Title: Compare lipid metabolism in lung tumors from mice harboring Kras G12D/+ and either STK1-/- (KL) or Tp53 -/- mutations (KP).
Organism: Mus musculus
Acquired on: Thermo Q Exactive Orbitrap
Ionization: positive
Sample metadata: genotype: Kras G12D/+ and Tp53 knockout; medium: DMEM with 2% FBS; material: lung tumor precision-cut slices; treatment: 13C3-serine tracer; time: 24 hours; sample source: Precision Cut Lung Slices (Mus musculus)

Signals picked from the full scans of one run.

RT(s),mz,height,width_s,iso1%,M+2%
845,820.700,3.5e6,6,71,28
845,802.669,1.7e6,9,-,-
845,803.673,1.4e6,7,-,-
845,591.534,9.0e5,7,-,-
845,676.660,6.6e5,5,48,-
845,962.854,5.9e5,22,-,-
845,592.538,5.7e5,3,-,-
845,606.553,1.1e6,6,-,-
845,658.650,8.2e5,6,44,-
845,886.859,8.1e5,7,53,-
845,719.644,6.8e5,17,-,-
846,622.577,2.6e6,6,-,-
846,896.700,8.2e5,7,-,-
846,830.718,6.3e5,10,-,-
846,799.668,2.0e6,8,-,-
846,853.654,1.7e6,9,56,23
846,721.589,1.2e6,12,-,-
846,654.639,1.1e6,6,49,-
847,1630.392,5.2e6,5,104,76
847,587.540,7.8e5,7,51,-
847,1653.378,5.2e5,4,87,-
848,895.698,2.0e6,13,-,-
848,826.667,9.9e5,10,-,-
848,800.673,9.4e5,7,-,-
848,831.720,7.5e5,5,-,-
848,873.639,5.9e5,8,-,-
848,835.174,6.1e5,3,-,-
848,636.628,5.9e5,7,-,-
849,568.566,9.4e5,6,39,-
849,726.696,9.3e5,11,-,-
849,1656.408,1.7e6,5,121,74
849,879.670,5.2e5,10,-,-
850,718.640,3.4e6,17,-,-
850,632.560,9.8e5,5,-,-
851,644.595,4.1e6,5,42,10
851,1244.219,9.6e5,4,80,37
851,1527.363,7.9e5,6,72,56
851,1266.202,6.4e5,3,52,-
851,1550.350,5.7e5,5,81,-
852,874.653,2.5e6,69,-,-
852,561.560,2.1e6,9,-,-
852,586.592,1.3e6,5,44,-
852,681.660,8.5e5,4,43,-
852,864.700,3.8e6,8,29,-
852,880.677,8.0e5,7,65,-
853,1003.843,1.0e6,21,-,-
853,828.744,7.3e5,8,60,-
853,727.699,7.0e5,8,-,-
853,679.430,6.0e5,5,-,-
853,699.607,5.5e5,17,-,-
853,556.538,2.8e6,5,24,-
853,950.797,1.1e6,5,43,-
853,647.561,9.5e5,6,-,-
853,539.530,7.3e5,5,-,-
853,1015.758,6.7e5,6,-,-
853,688.587,6.6e5,10,-,-
854,890.723,2.8e6,13,60,-
854,677.654,1.9e6,6,44,-
854,1270.235,1.7e6,6,109,42
854,906.260,1.5e6,7,-,-
854,907.260,1.5e6,5,68,42
854,691.659,6.7e5,10,-,-
854,669.542,5.2e5,6,-,-
855,818.663,3.8e6,8,47,15
855,636.655,1.9e6,6,-,-
855,1292.217,1.3e6,4,94,55
855,1526.351,6.0e5,9,-,-
855,654.666,2.9e6,10,-,-
855,940.738,1.9e6,19,64,-
855,1303.294,1.8e6,5,92,39
855,1325.277,1.4e6,4,102,53
856,622.577,4.1e6,8,41,-
856,570.545,2.1e6,6,36,-
856,828.684,1.1e6,10,-,-
856,692.665,7.2e5,8,-,-
856,658.682,6.8e5,7,-,-
856,706.681,6.3e5,7,-,-
856,612.608,3.8e6,7,-,-
856,634.632,1.1e6,6,-,-
856,614.614,5.8e5,8,-,-
857,553.519,1.4e6,6,-,-
857,1503.365,5.6e5,6,-,-
857,1576.366,1.7e6,12,94,48
857,1525.348,7.1e5,8,-,-
857,810.637,6.7e5,5,39,-
857,600.608,5.4e5,5,46,-
858,686.584,3.4e6,7,45,-
858,803.636,2.3e6,8,-,-
858,613.611,2.0e6,7,-,-
858,829.687,6.2e5,16,-,-
858,707.677,3.2e6,7,55,17
858,1553.382,1.6e6,7,124,64
858,875.656,1.4e6,62,-,-
858,993.758,7.3e5,11,-,-
858,942.744,7.1e5,9,-,-
859,1575.363,1.7e6,11,-,-
859,1030.804,5.5e5,13,-,-
859,802.632,4.5e6,7,-,-
859,653.663,1.1e6,5,-,-
860,669.628,1.7e6,14,-,-
